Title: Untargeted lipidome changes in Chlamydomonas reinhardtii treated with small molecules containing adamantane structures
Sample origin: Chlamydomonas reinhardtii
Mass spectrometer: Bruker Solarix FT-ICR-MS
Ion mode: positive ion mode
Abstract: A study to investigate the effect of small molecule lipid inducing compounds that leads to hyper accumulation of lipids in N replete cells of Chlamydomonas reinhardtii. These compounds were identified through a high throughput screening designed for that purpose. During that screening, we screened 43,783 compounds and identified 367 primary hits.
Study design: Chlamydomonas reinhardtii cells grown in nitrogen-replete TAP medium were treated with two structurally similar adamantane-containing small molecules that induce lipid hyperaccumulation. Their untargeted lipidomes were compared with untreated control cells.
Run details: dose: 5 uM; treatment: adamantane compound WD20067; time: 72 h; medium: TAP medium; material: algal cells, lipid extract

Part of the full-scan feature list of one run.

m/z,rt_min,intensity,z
551.383,20.24,4.9e6,-
275.696,20.24,2.1e6,-
551.399,20.25,6.4e6,-
551.415,20.25,3.0e6,1
1940.602,20.30,4.8e6,-
1928.084,20.30,4.4e6,-
647.600,20.30,2.5e6,-
648.068,20.30,2.1e6,-
647.133,20.30,2.1e6,-
1923.933,20.31,2.9e6,-
1944.814,20.31,2.9e6,-
648.035,20.32,1.9e6,-
647.570,20.33,2.8e6,-
1923.964,20.35,3.0e6,-
647.613,20.36,2.8e6,2
648.081,20.36,2.2e6,-
647.146,20.36,2.0e6,-
647.586,20.40,2.3e6,-
648.053,20.40,2.0e6,-
1944.805,20.43,2.9e6,-
647.654,20.47,2.6e6,-
892.606,20.51,2.1e6,-
1932.230,20.53,5.3e6,-
1936.402,20.55,5.9e6,-
760.457,20.57,6.6e6,1
892.567,20.57,1.9e6,1
760.370,20.59,3.5e6,1
647.560,20.59,2.7e6,-
648.029,20.59,2.1e6,-
804.537,20.60,2.9e6,-
805.573,20.60,2.0e6,-
848.484,20.60,1.8e6,1
760.482,20.61,3.1e6,-
761.424,20.61,2.3e6,-
848.592,20.62,3.2e6,-
462.238,20.64,5.8e6,2
926.509,20.64,3.5e6,1
804.578,20.64,3.2e6,-
462.262,20.64,2.1e6,2
925.472,20.65,8.9e6,1
